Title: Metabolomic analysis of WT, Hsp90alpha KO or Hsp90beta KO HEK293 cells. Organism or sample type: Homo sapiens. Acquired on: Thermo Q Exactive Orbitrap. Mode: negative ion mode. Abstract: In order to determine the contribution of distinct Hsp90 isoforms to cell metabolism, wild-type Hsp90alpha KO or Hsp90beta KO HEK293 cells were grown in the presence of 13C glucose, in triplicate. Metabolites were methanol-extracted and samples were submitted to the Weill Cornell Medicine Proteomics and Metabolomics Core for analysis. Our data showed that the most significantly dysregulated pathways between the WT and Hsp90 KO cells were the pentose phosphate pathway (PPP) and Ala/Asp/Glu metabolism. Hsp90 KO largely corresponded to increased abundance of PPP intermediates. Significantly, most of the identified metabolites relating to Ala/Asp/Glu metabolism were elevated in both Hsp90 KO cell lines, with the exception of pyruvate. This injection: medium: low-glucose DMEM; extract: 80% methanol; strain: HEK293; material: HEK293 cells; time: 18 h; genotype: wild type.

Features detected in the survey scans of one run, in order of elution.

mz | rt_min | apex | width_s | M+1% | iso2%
152.072 | 12.89 | 3.0e4 | 12 | - | -
281.979 | 12.91 | 3.6e5 | 15 | - | -
480.982 | 12.91 | 2.7e5 | 19 | 22 | 15
187.012 | 12.91 | 2.0e5 | 16 | - | -
190.063 | 12.91 | 1.2e5 | 16 | - | -
485.999 | 12.91 | 1.1e5 | 19 | - | -
96.967 | 12.91 | 1.1e5 | 21 | - | -
284.988 | 12.91 | 9.5e4 | 11 | - | -
411.092 | 12.91 | 9.3e4 | 11 | - | -
188.057 | 12.91 | 8.6e4 | 19 | - | -
130.061 | 12.91 | 8.2e4 | 34 | - | -
139.040 | 12.91 | 5.4e4 | 286 | - | -
338.067 | 12.91 | 3.8e4 | 21 | - | -
133.756 | 12.91 | 3.7e4 | 7 | - | -
270.129 | 12.91 | 3.6e4 | 10 | - | -
510.072 | 12.93 | 2.5e5 | 15 | - | -
386.016 | 12.93 | 1.3e5 | 15 | - | -
504.053 | 12.93 | 1.1e5 | 14 | - | -
379.955 | 12.93 | 1.0e5 | 16 | - | -
241.012 | 12.93 | 8.2e4 | 15 | - | -
477.932 | 12.93 | 5.3e4 | 10 | - | -
630.036 | 12.93 | 4.9e4 | 9 | - | -
532.055 | 12.93 | 4.4e4 | 7 | - | -
316.909 | 12.93 | 4.4e4 | 12 | - | -
401.016 | 12.93 | 4.0e4 | 17 | - | -
526.825 | 12.93 | 4.0e4 | 24 | - | -
602.031 | 12.93 | 4.0e4 | 10 | - | -
300.103 | 12.95 | 9.8e4 | 15 | - | -
141.056 | 12.95 | 6.3e4 | 291 | - | -
132.973 | 12.95 | 5.7e4 | 6 | - | -
220.887 | 12.95 | 5.0e4 | 213 | - | -
167.010 | 12.95 | 4.4e4 | 5 | - | -
296.895 | 12.95 | 4.0e4 | 23 | - | -
172.142 | 12.95 | 3.4e4 | 66 | - | -
117.010 | 12.97 | 1.7e5 | 6 | - | -
532.841 | 12.97 | 1.6e5 | 28 | - | -
144.992 | 12.97 | 6.5e4 | 311 | - | -
211.134 | 12.97 | 5.1e4 | 39 | - | -
308.057 | 12.97 | 4.8e4 | 36 | - | -
401.937 | 12.97 | 4.7e4 | 10 | - | -
310.211 | 12.97 | 3.7e4 | 15 | - | -
133.007 | 12.99 | 1.5e5 | 10 | - | -
434.864 | 12.99 | 1.1e5 | 30 | - | -
133.055 | 12.99 | 7.0e4 | 16 | - | -
173.118 | 12.99 | 6.0e4 | 45 | - | -
140.046 | 12.99 | 5.4e4 | 29 | - | -
201.113 | 12.99 | 4.6e4 | 26 | - | -
73.509 | 12.99 | 4.5e4 | 12 | - | -
457.158 | 12.99 | 4.2e4 | 11 | - | -
826.784 | 12.99 | 4.1e4 | 17 | - | -
252.973 | 13.01 | 1.2e5 | 12 | - | -
294.083 | 13.01 | 4.5e4 | 14 | - | -
135.031 | 13.01 | 3.8e4 | 11 | - | -
364.944 | 13.04 | 1.6e5 | 12 | - | -
350.950 | 13.04 | 6.1e4 | 11 | - | -
198.959 | 13.04 | 5.5e4 | 10 | - | -
357.125 | 13.04 | 5.1e4 | 10 | - | -
210.008 | 13.06 | 2.6e5 | 19 | - | -
71.014 | 13.06 | 2.3e5 | 25 | - | -
269.978 | 13.06 | 1.7e5 | 14 | - | -
96.988 | 13.06 | 8.2e4 | 119 | - | -
90.019 | 13.06 | 6.2e4 | 289 | - | -
119.039 | 13.06 | 4.2e4 | 11 | - | -
140.010 | 13.08 | 3.9e4 | 11 | - | -
140.072 | 13.08 | 3.8e4 | 32 | - | -
111.971 | 13.08 | 3.4e4 | 8 | - | -
96.511 | 13.08 | 3.2e4 | 12 | - | -
108.046 | 13.08 | 2.9e4 | 8 | - | -
338.989 | 13.10 | 1.5e5 | 24 | - | -
417.021 | 13.10 | 8.7e4 | 21 | - | -
118.014 | 13.10 | 8.7e4 | 21 | - | -
193.642 | 13.10 | 6.3e4 | 14 | - | -
138.031 | 13.10 | 5.0e4 | 12 | - | -
116.973 | 13.10 | 3.9e4 | 24 | - | -
157.062 | 13.12 | 5.4e4 | 307 | - | -
341.999 | 13.12 | 4.5e4 | 10 | - | -
211.061 | 13.12 | 4.3e4 | 128 | - | -
148.053 | 13.12 | 3.9e4 | 15 | - | -
362.051 | 13.14 | 2.8e5 | 16 | 21 | 18
319.044 | 13.14 | 2.5e5 | 15 | - | -
303.012 | 13.14 | 1.3e5 | 15 | - | -
241.217 | 13.14 | 7.9e4 | 312 | - | -
212.981 | 13.14 | 7.7e4 | 15 | - | -
460.028 | 13.14 | 5.8e4 | 11 | - | -
130.015 | 13.14 | 4.7e4 | 276 | - | -
117.075 | 13.14 | 4.0e4 | 73 | - | -
454.976 | 13.14 | 3.8e4 | 10 | - | -
367.067 | 13.16 | 1.7e5 | 17 | - | -
604.972 | 13.16 | 1.4e5 | 22 | - | -
152.986 | 13.16 | 1.2e5 | 15 | - | -
121.039 | 13.16 | 8.1e4 | 163 | - | -
175.025 | 13.16 | 5.0e4 | 35 | - | -
799.932 | 13.16 | 4.5e4 | 15 | - | -
202.988 | 13.16 | 3.9e4 | 21 | - | -
307.151 | 13.16 | 3.8e4 | 29 | - | -
144.111 | 13.16 | 3.6e4 | 10 | - | -
363.020 | 13.18 | 3.1e5 | 17 | - | -
821.914 | 13.18 | 6.2e4 | 27 | - | -
706.968 | 13.18 | 5.5e4 | 22 | - | -
365.061 | 13.18 | 5.5e4 | 14 | - | -
